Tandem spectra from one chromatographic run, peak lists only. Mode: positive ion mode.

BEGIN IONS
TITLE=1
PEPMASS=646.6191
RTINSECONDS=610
98.9215 104
111.1181 113
112.0882 104
146.0240 117
149.0298 106
149.1318 107
166.0975 300
211.2034 109
262.2525 386
264.2701 999
265.2737 147
268.1856 107
280.2698 285
282.2796 145
336.0592 124
630.6200 109
643.2921 258
644.6022 173
END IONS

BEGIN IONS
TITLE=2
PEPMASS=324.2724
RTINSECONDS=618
99.0188 68
112.0195 115
113.0203 45
113.0351 78
113.0562 49
123.0712 47
125.0972 51
175.1531 68
204.1824 57
250.1435 47
250.1812 53
251.1348 56
255.0973 55
256.2765 57
266.0997 50
283.3015 67
286.3106 50
324.2716 999
END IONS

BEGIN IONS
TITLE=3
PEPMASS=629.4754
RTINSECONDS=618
121.9206 81
127.1285 85
131.0877 83
133.0903 89
136.0820 83
165.0156 78
209.1832 83
293.2062 82
297.0513 79
317.2022 92
347.2094 79
375.3322 97
468.3721 99
470.3703 75
559.4950 81
574.4161 82
627.5762 83
629.4734 999
END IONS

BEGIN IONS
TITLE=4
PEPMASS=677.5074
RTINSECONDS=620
138.0881 124
180.1096 131
196.2121 135
230.1350 130
264.2712 171
293.3014 128
301.2178 145
424.2545 139
445.2788 118
466.5351 192
527.2607 118
551.3414 135
616.5629 181
617.4710 122
674.6532 171
675.6100 216
675.6849 167
677.5037 999
END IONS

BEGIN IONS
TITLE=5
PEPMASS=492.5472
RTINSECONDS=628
155.0984 360
156.1374 401
161.1293 343
163.1440 378
232.9206 378
242.2430 412
242.2796 540
244.2586 482
254.2868 500
268.3002 621
270.3190 378
282.2818 372
282.3091 865
463.4915 511
476.5158 569
490.4933 412
490.5453 424
492.5483 999
END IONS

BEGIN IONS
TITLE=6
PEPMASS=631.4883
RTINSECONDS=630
97.0748 187
98.0711 187
113.0603 211
133.0842 322
142.0211 208
170.0166 193
309.2793 217
313.2710 220
314.2854 190
319.2261 256
337.2711 256
355.2817 268
466.5351 256
510.5636 235
581.3342 223
628.5311 217
629.6124 196
631.4886 999
END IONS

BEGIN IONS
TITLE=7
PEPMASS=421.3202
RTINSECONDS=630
95.0864 95
111.0425 71
123.0931 85
124.0876 116
164.1075 80
211.0876 71
217.1930 71
221.1096 69
221.1894 70
242.2404 74
283.2812 87
301.1764 73
323.3832 67
325.0977 74
366.3672 84
377.2328 70
419.3605 102
421.3217 999
END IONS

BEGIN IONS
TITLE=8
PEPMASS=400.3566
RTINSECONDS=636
105.0717 54
107.0867 63
121.0990 46
137.1508 52
141.0541 46
188.1443 45
199.0737 62
217.1200 43
233.1181 45
259.1994 49
270.1292 44
273.2746 50
298.1692 62
301.7254 44
311.1830 45
322.2086 51
372.1121 46
400.3573 999
END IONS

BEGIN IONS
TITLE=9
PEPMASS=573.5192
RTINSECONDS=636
122.0821 157
123.0425 162
124.0855 142
161.1345 185
178.1597 150
254.2516 165
311.2976 292
336.3557 180
336.3871 165
424.4229 182
459.4042 145
528.4742 227
529.4427 180
536.5797 235
570.5064 145
571.4926 195
571.5384 237
573.5191 999
END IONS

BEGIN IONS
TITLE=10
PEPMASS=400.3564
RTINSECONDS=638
97.9610 43
234.0749 56
244.1686 50
288.8859 46
309.1838 87
316.3162 68
319.2679 63
322.2726 72
327.7662 94
341.7013 59
358.1275 94
378.0635 52
400.3561 999
END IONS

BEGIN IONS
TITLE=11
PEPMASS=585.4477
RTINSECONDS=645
109.1030 156
124.0854 221
125.1325 166
185.1649 135
196.8695 149
254.2848 142
286.3108 166
298.3178 149
306.2510 156
386.3714 140
467.4555 159
496.1218 140
541.4921 156
582.4978 171
583.2885 149
583.4875 159
583.5548 137
585.4512 999
END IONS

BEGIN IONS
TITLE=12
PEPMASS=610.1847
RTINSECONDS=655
149.0452 99
221.0839 118
239.0937 337
240.0949 89
266.9993 106
281.0483 105
282.0542 96
285.0092 330
287.0080 90
299.0629 441
300.0638 113
355.0704 999
356.0711 309
357.0686 185
358.0678 93
415.0370 144
418.9938 107
419.9949 128
END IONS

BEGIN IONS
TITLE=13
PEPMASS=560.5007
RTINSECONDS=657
95.0844 47
120.9632 46
158.9641 48
253.2167 45
255.2843 51
268.3088 58
279.1921 45
280.2082 52
281.2639 45
285.2886 67
293.1752 53
325.3126 51
378.2602 45
543.5616 79
557.4865 46
557.6599 48
558.5622 194
560.5013 999
END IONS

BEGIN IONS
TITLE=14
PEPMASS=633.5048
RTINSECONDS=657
117.0708 173
124.0831 189
247.2467 187
255.2320 450
263.2343 420
277.2712 173
338.2860 181
367.2997 198
482.5331 291
492.5564 200
510.5539 206
536.5665 280
571.4650 206
585.5927 195
599.5001 533
631.5297 395
631.6003 176
633.5064 999
END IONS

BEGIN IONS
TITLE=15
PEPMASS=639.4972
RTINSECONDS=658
193.1967 120
218.1427 118
282.3138 180
283.2594 208
285.0969 116
310.3551 118
337.2711 124
339.2876 124
339.3676 109
425.2204 109
482.5307 128
538.5861 145
602.5873 138
605.5599 114
625.5699 128
636.5924 126
637.4978 144
639.4982 999
END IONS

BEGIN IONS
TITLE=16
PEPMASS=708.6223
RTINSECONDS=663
166.1388 110
173.1081 99
185.1076 99
339.3922 105
495.3414 144
551.3485 102
551.4163 358
551.4674 95
552.4196 218
607.4867 999
608.4882 398
609.5000 155
663.5566 551
663.7229 108
664.5615 515
665.5567 203
706.6330 123
708.6190 132
END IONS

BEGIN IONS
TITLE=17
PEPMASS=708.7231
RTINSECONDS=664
184.1295 91
185.1262 79
289.8588 82
402.4749 92
419.4818 76
496.4166 97
550.2614 70
551.4958 420
551.5867 71
552.4920 311
607.5733 999
608.4352 71
608.5836 267
608.6412 88
609.4164 82
663.6545 368
664.6591 305
705.7849 103
END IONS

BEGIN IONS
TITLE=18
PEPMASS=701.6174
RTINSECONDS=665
138.9950 106
184.1288 999
184.1652 100
185.1274 106
331.3105 100
374.4159 76
448.4248 72
560.6896 95
639.6742 74
643.6627 109
645.7575 85
685.6412 504
685.7639 146
686.6429 164
699.5400 95
699.7714 79
699.8187 90
701.6127 660
END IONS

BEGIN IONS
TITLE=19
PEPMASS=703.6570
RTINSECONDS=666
166.1478 94
183.0120 97
184.1291 999
185.1307 167
320.1753 101
322.3704 116
334.2899 90
431.2173 92
564.6919 116
605.7314 104
607.5682 104
631.8481 102
660.7761 90
685.6411 518
686.6435 159
687.6501 121
701.6203 858
701.7404 174
END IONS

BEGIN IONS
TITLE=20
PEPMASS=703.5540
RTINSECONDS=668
97.1260 88
124.1047 93
166.1241 158
184.1008 999
185.1001 103
186.1040 100
197.1068 98
301.1887 88
340.3435 81
367.1056 111
421.3568 84
429.1538 83
561.5940 135
636.0839 90
641.6776 83
687.5496 113
701.5075 217
701.5184 158
END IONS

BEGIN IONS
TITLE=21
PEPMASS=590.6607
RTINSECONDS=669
111.0849 141
123.0616 184
126.0723 167
238.1587 164
252.3136 207
255.2829 156
264.3062 167
281.3379 153
282.3291 150
308.3519 340
315.2137 201
324.3566 144
475.4753 192
531.5593 184
560.5816 156
571.6398 150
588.6282 337
590.6692 999
END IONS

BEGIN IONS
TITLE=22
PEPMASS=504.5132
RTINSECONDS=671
107.0843 91
109.0743 101
117.0561 91
167.1857 129
175.0377 108
178.0751 93
247.0132 89
264.2661 158
266.2948 114
269.2515 102
282.2758 86
363.2435 95
399.0880 101
445.3931 104
501.5456 91
502.4099 132
502.4930 110
504.5111 999
END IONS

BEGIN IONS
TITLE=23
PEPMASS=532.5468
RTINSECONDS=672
123.1156 132
149.0908 147
211.0970 136
240.2652 130
258.2794 139
264.2004 174
266.2917 114
322.0559 112
339.1461 125
401.2634 112
471.4153 132
494.5223 174
505.5556 128
514.1541 128
529.5505 141
530.4423 132
530.5364 238
532.5490 999
END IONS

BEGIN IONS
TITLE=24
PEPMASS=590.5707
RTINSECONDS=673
141.1654 164
254.2541 161
263.2385 149
279.0658 139
284.9541 154
305.2986 149
306.2836 382
308.2945 298
308.3325 159
310.3156 139
325.3291 464
369.3497 149
532.7446 139
541.4095 144
587.4995 188
587.5915 141
588.5003 149
590.5736 999
END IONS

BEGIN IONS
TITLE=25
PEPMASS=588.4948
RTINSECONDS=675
97.0639 272
163.1365 336
165.0896 373
247.1095 267
276.1737 290
286.3172 309
306.2758 414
308.2909 373
309.9567 391
310.3029 387
319.2786 313
327.2194 318
460.5539 272
543.3939 309
545.4810 368
585.5232 373
586.6494 318
588.4998 999
END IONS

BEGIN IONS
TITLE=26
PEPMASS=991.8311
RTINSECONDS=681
110.0732 49
145.1179 54
313.1330 48
369.2085 58
397.3947 65
410.1397 43
432.4179 90
444.9113 46
493.7626 54
494.5677 999
495.5659 551
496.5413 149
497.5543 97
499.2503 63
509.3698 59
522.6036 47
575.4945 48
END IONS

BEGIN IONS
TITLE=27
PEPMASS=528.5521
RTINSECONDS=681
133.0847 89
252.2708 169
254.2889 137
277.2724 127
283.3291 111
292.2344 93
316.2571 125
330.3128 95
343.2069 107
344.1761 91
375.2486 117
386.0177 91
485.5244 115
488.6698 131
524.3728 117
525.5615 111
526.5428 305
528.5526 999
END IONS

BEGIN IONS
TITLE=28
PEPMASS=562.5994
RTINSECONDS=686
124.1059 219
150.0482 226
166.1128 303
194.1467 233
211.1302 222
223.1301 233
282.3228 226
319.3608 215
422.0716 226
522.6344 219
523.6366 328
531.6378 215
559.5551 317
559.6225 324
560.3178 219
560.5839 569
560.6214 357
562.5997 999
END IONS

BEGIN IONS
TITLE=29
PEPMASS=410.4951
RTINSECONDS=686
106.0756 221
118.0753 183
119.1014 234
132.1239 289
145.1003 208
149.1146 191
158.1865 187
185.1192 259
214.2467 208
216.7973 191
228.1646 213
237.1423 238
256.2985 446
304.1984 247
315.3132 204
327.2643 242
402.1577 272
410.4911 999
END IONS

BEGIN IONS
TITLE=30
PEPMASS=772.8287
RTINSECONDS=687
108.1040 430
124.1080 407
125.1088 401
168.1107 354
178.0822 412
184.0996 999
284.1298 366
339.3402 767
371.1814 395
395.6820 378
470.4778 343
495.5664 349
506.5169 360
523.6469 383
578.5949 366
702.7310 720
725.6359 354
770.8105 552
END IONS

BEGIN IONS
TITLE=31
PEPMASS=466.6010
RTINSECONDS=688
124.1056 753
135.0185 753
139.1332 688
140.1057 558
205.2216 766
226.2811 597
240.3046 999
243.2760 519
244.2909 688
245.3049 584
273.1688 727
321.2281 597
325.2488 714
365.3443 506
389.4387 727
428.3138 662
434.4947 558
448.2848 662
END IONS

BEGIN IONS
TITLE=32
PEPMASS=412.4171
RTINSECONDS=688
111.1320 68
127.1289 63
146.1187 68
158.1412 109
158.1744 158
185.1568 65
200.1389 69
256.3054 103
263.0888 62
266.3328 61
322.2015 62
343.2702 62
347.3373 63
360.1460 75
364.3532 68
369.3219 70
410.4941 151
412.4158 999
END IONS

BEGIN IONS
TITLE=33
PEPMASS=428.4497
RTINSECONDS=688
123.1419 124
137.1473 116
138.1525 90
149.1120 98
171.1682 116
177.1837 131
196.2294 94
198.2423 100
263.7115 90
283.1384 86
295.2365 86
315.2210 96
317.2147 94
326.3791 120
349.3593 88
383.2574 98
392.4298 92
428.4510 999
END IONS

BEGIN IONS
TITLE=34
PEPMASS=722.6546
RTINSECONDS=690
158.9713 110
166.0943 117
173.1563 143
184.0733 115
208.1000 112
249.0498 125
289.1686 121
354.2100 113
494.5648 640
495.5720 288
496.5459 112
570.1625 119
589.4800 130
627.5278 138
666.4763 195
720.6394 249
720.8423 113
722.6546 999
END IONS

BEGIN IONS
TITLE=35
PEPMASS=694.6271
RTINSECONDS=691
144.1062 104
153.9692 148
185.0786 111
264.2740 180
281.7411 105
282.2848 124
309.1943 105
310.2928 148
413.3812 126
494.5680 301
495.5695 255
496.5585 168
550.5064 111
619.1298 133
675.6500 115
691.4902 157
692.6165 192
694.6260 999
END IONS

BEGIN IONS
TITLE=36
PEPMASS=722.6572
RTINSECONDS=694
94.1140 189
109.0988 156
184.0750 262
239.2365 179
283.3082 164
371.3249 148
421.3650 164
437.3825 156
494.5671 267
495.5702 340
520.5773 158
587.6153 156
593.8960 182
606.5771 148
625.5118 223
666.4755 280
720.6478 304
722.6516 999
END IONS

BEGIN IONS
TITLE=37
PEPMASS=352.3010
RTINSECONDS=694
123.1185 111
124.0920 122
149.0127 64
154.1222 94
159.0771 67
196.2372 45
213.1258 107
219.1397 109
230.1019 62
241.1434 52
245.7677 81
255.1353 67
284.2993 60
334.1414 86
350.3451 96
352.3043 999
END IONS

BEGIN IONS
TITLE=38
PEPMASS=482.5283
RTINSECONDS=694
158.0556 44
198.2189 43
226.2475 183
230.2510 52
242.2865 52
254.2843 337
255.2861 87
258.2801 182
259.2888 49
282.3143 81
286.3067 52
432.0936 48
438.4426 48
464.5153 155
465.5225 78
479.0441 45
480.5470 491
482.5299 999
END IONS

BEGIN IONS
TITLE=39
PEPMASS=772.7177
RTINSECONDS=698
124.0872 116
184.0724 82
264.2677 150
328.3281 106
356.3658 71
369.1351 73
493.8056 81
494.5670 999
495.5691 254
496.5785 99
538.6000 75
592.5620 80
641.5051 77
645.5285 121
769.6692 118
769.8005 76
770.5996 70
770.6757 87
END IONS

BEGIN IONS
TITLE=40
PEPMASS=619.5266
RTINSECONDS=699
166.1026 100
210.1330 103
226.9619 103
247.2065 105
264.2714 176
265.2724 103
283.2849 114
315.2765 126
335.2553 101
363.2960 142
394.0563 112
482.5231 105
517.5931 117
606.0830 112
617.2275 110
617.5428 162
617.5840 124
619.5287 999
END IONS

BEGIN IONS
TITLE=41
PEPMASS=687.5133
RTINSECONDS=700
97.0719 126
107.0822 126
124.0870 201
149.1343 143
155.1037 139
225.0348 126
240.0924 123
286.3210 132
336.2599 117
365.0109 123
494.5692 507
547.4521 121
616.4975 183
619.5241 999
620.5333 412
621.5389 119
631.5775 139
684.6210 183
END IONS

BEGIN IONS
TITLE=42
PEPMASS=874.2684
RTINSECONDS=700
109.1033 111
207.1100 131
208.8903 204
279.2348 121
285.2423 123
310.2793 115
322.1304 119
336.2271 145
445.0867 121
494.5668 999
494.6721 123
495.5684 254
497.5676 133
498.5702 119
579.5426 137
591.4803 113
870.6652 157
871.6924 121
END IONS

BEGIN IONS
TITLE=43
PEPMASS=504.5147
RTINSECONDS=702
97.0623 108
134.1047 130
150.0997 136
152.0959 111
153.1642 125
155.1781 123
195.1560 113
219.0991 104
268.2996 151
271.1369 117
282.2721 102
284.2901 142
459.2849 142
488.4982 104
501.4157 111
502.3995 119
502.5220 183
504.5170 999
END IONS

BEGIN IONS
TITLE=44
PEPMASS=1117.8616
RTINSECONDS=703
329.1686 95
339.0327 127
373.1952 129
467.3201 121
482.5298 121
483.5280 102
493.8333 108
494.5658 999
495.5769 382
496.5912 165
518.3273 125
521.4637 93
522.6445 115
524.5640 115
542.3212 102
552.5248 98
911.7624 115
992.6607 98
END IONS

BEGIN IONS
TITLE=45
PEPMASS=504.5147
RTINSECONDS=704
122.0988 106
163.1446 208
179.1378 96
183.0889 120
209.1164 98
212.2365 124
227.1243 144
238.2637 104
256.2613 124
262.2527 96
296.3058 122
299.1972 108
389.2424 98
430.7248 98
484.4971 110
501.5276 96
502.5298 122
504.5165 999
END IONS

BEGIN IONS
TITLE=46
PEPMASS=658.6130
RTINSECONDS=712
134.1004 195
145.9982 135
158.9676 178
169.1659 157
291.1113 128
309.2903 121
341.2990 135
353.9025 142
361.1526 154
400.0826 150
400.2893 161
473.7584 154
521.4555 114
591.4938 130
597.0129 126
601.4896 123
656.5972 178
658.6166 999
END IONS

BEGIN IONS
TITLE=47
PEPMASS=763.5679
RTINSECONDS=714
123.1174 183
184.0720 999
185.0758 142
237.1013 137
244.2710 140
265.2654 158
314.2901 186
482.5255 539
494.5689 380
495.5637 692
539.3099 142
630.5416 142
647.5592 183
760.5823 144
761.0007 158
761.5998 144
761.6404 259
763.5660 871
END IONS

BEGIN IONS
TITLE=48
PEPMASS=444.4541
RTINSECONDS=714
120.9873 79
121.1010 73
174.9400 67
189.1570 65
197.0929 79
227.2523 57
249.2795 67
268.2930 61
322.0762 73
358.2064 61
361.3206 58
370.9010 62
400.3706 58
401.2342 81
401.3736 124
409.3294 70
432.4700 79
444.4576 999
END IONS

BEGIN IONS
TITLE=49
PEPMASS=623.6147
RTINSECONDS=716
131.0936 118
137.0688 109
161.1460 107
169.1439 140
175.0241 120
264.3202 116
282.3176 116
284.3051 100
287.3534 106
300.3341 165
341.4146 102
407.2460 98
482.5896 107
487.1914 149
520.6552 122
569.6661 104
586.6678 97
623.6188 999
END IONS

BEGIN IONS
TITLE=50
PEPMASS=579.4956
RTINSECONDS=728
95.0853 64
240.2281 71
250.2488 68
256.2679 87
282.3111 95
283.3289 64
285.2728 90
290.2430 72
295.3107 70
301.1462 64
338.3630 77
393.2407 71
464.5694 67
520.5779 87
521.5894 134
562.5685 67
577.5709 101
579.4950 999
END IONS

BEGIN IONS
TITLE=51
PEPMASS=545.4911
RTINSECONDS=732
120.0864 80
154.0955 83
166.0979 73
181.1253 72
190.1075 62
205.0615 64
205.2067 102
264.2668 305
265.2839 67
282.2808 136
293.1967 65
299.2011 62
381.2172 77
498.4510 66
542.5642 98
543.4788 65
543.5676 252
545.4908 999
END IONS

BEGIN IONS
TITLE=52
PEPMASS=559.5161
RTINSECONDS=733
125.0819 124
143.1181 124
178.1335 126
213.1583 118
263.1869 122
281.3017 120
294.1676 120
295.1229 128
304.2033 138
309.9786 171
361.2764 122
438.4694 136
461.3618 122
465.4311 118
556.5854 392
557.5072 149
557.5826 239
559.5202 999
END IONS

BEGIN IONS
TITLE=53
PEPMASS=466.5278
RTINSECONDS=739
121.0902 159
124.0876 120
141.0871 151
158.1508 151
158.9643 122
159.1197 154
171.1382 284
191.1471 146
207.1755 122
234.1510 141
242.2467 205
255.2560 157
256.2624 340
290.1136 146
312.3235 122
341.7234 167
379.2084 138
466.5326 999
END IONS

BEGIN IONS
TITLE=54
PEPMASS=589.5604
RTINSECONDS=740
109.0966 107
133.0885 154
153.1093 120
162.9990 109
195.1216 126
248.2726 105
262.2543 146
264.2798 130
307.3106 247
308.2933 999
309.2942 286
309.3578 109
310.3047 134
325.3237 498
403.3024 124
490.5318 115
574.5521 107
586.5441 130
END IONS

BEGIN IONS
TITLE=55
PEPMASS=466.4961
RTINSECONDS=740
124.0895 273
150.0648 206
153.0551 159
167.1053 172
171.1352 155
191.0284 155
226.2371 192
227.1050 155
229.2307 189
252.2662 159
256.2661 209
282.2678 172
284.8653 159
309.1271 192
340.3643 270
416.4290 169
464.5109 216
466.4990 999
END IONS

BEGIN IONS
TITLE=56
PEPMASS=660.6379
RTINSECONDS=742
125.0703 131
127.1484 158
147.0849 156
148.0871 210
283.1706 178
381.1496 136
405.3373 166
418.3747 153
447.3318 139
475.3488 156
481.3221 151
491.2723 136
531.4539 156
560.7433 151
657.3704 168
657.5771 156
658.6082 344
660.6354 999
END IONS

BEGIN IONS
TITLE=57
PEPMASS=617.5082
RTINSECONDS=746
110.0704 153
117.1007 165
124.0828 134
131.0667 139
167.1797 144
187.1497 134
203.0839 163
211.1217 146
273.2144 144
291.2276 306
294.3158 198
306.0660 141
331.2470 172
614.5960 214
615.5176 304
615.5852 141
615.6163 252
617.5093 999
END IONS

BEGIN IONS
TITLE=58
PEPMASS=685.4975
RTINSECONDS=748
152.0710 109
207.0553 151
213.2359 111
232.1416 126
300.2879 117
301.2094 113
311.1826 141
318.2989 121
439.1967 136
483.5275 153
565.5363 113
576.5705 121
616.1902 109
617.5120 999
618.5123 298
639.5741 136
682.6110 179
682.7411 162
END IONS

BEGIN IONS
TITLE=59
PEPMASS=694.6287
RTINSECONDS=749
149.0540 85
219.1339 87
227.1746 110
245.2383 102
252.2733 85
296.3289 105
299.0657 88
305.2607 90
313.2657 93
316.3022 82
386.1689 98
413.2659 99
424.4350 90
482.5266 310
483.5357 82
509.5945 99
552.5140 105
694.6288 999
END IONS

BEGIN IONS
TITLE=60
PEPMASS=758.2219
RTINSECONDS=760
184.0750 871
225.0414 312
281.0527 357
282.0495 182
299.0611 999
300.0612 365
308.3105 210
341.0177 182
355.0714 445
359.0302 305
360.0312 223
415.0375 346
416.0346 180
429.0884 448
482.5287 335
503.1063 285
504.1074 225
505.1123 190
END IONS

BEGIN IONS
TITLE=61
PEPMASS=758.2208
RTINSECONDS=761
146.9854 229
149.0421 338
167.0560 249
184.0740 716
221.0851 320
225.0403 276
239.0964 474
281.0502 294
295.1028 242
299.0610 999
300.0592 243
355.0641 242
357.0737 225
359.0332 330
429.0866 291
430.0859 280
482.5307 430
503.1096 314
END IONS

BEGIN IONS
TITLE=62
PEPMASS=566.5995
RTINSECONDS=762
97.0800 627
132.1028 537
177.1111 512
245.1551 528
262.1305 512
282.2809 495
284.2635 677
284.2979 875
286.3044 495
308.3327 495
481.5426 553
505.7292 570
508.5439 677
508.6048 537
510.5886 512
520.5906 999
563.5264 503
564.5394 512
END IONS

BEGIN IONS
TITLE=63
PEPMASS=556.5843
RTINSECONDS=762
121.0709 131
140.0835 148
163.0026 110
166.0929 163
176.0651 140
191.1066 127
218.9198 123
239.1144 112
255.3077 157
296.3361 231
494.5776 152
508.5418 165
509.5590 186
535.5933 188
536.5729 201
553.6003 121
554.5710 254
556.5785 999
END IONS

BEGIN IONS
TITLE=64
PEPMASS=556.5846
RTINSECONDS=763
124.0856 188
132.1053 185
166.0983 154
170.9650 151
296.3406 165
300.2819 162
363.2523 151
399.2800 185
425.4779 242
496.5591 148
499.4691 151
508.5539 305
509.5519 273
518.5604 154
536.5707 259
537.5973 211
554.5732 373
556.5835 999
END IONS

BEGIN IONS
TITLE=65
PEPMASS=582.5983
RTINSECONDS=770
110.1042 149
171.0007 205
184.9761 155
250.2553 333
257.1526 155
260.1512 170
279.2480 163
283.3219 285
300.2875 189
341.3014 184
482.5234 179
492.5623 146
522.6130 184
524.6039 221
571.2620 152
580.3624 285
580.5763 285
582.5958 999
END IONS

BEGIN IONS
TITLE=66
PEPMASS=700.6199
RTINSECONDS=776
124.0877 104
135.0060 247
184.0715 999
185.0790 167
190.1043 104
194.1489 115
311.2901 192
343.2281 92
367.3396 95
421.2224 95
431.3881 90
459.3776 111
522.5946 136
644.5331 95
697.6421 146
698.4758 109
698.6094 118
700.6184 349
END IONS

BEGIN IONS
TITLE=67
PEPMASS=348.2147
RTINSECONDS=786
93.0679 62
124.0884 61
125.0861 58
138.0952 77
148.0875 508
148.1077 70
151.1337 57
164.0773 76
166.0963 103
168.0166 59
184.8894 59
191.0949 67
206.1427 121
230.1397 999
231.1406 157
231.1740 64
232.1437 99
279.1183 58
END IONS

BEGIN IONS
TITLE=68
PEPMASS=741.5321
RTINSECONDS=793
120.9656 146
146.9810 112
164.0094 238
169.0644 114
184.0733 999
185.0727 149
186.0819 109
186.8488 98
221.1394 116
522.6005 123
577.5453 150
599.4891 149
599.5225 143
603.5327 235
682.4552 117
697.4829 125
725.5503 106
741.5232 140
END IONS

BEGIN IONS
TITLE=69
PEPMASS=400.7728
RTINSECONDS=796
107.0490 159
135.1247 155
136.0934 164
170.0295 157
184.0737 999
251.1283 244
256.0012 227
260.2211 151
264.2668 553
294.1533 166
331.2110 225
339.2206 487
357.2282 191
370.2358 213
370.7477 240
371.2611 442
371.7600 159
378.7513 162
END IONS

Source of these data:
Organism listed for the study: Pseudomonas aeruginosa group
MS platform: maXis
Health: cystic fibrosis
Material: sputum culture in artificial CF medium
Setting: pH 6.5
Title: WinCF pH Experiments
Repository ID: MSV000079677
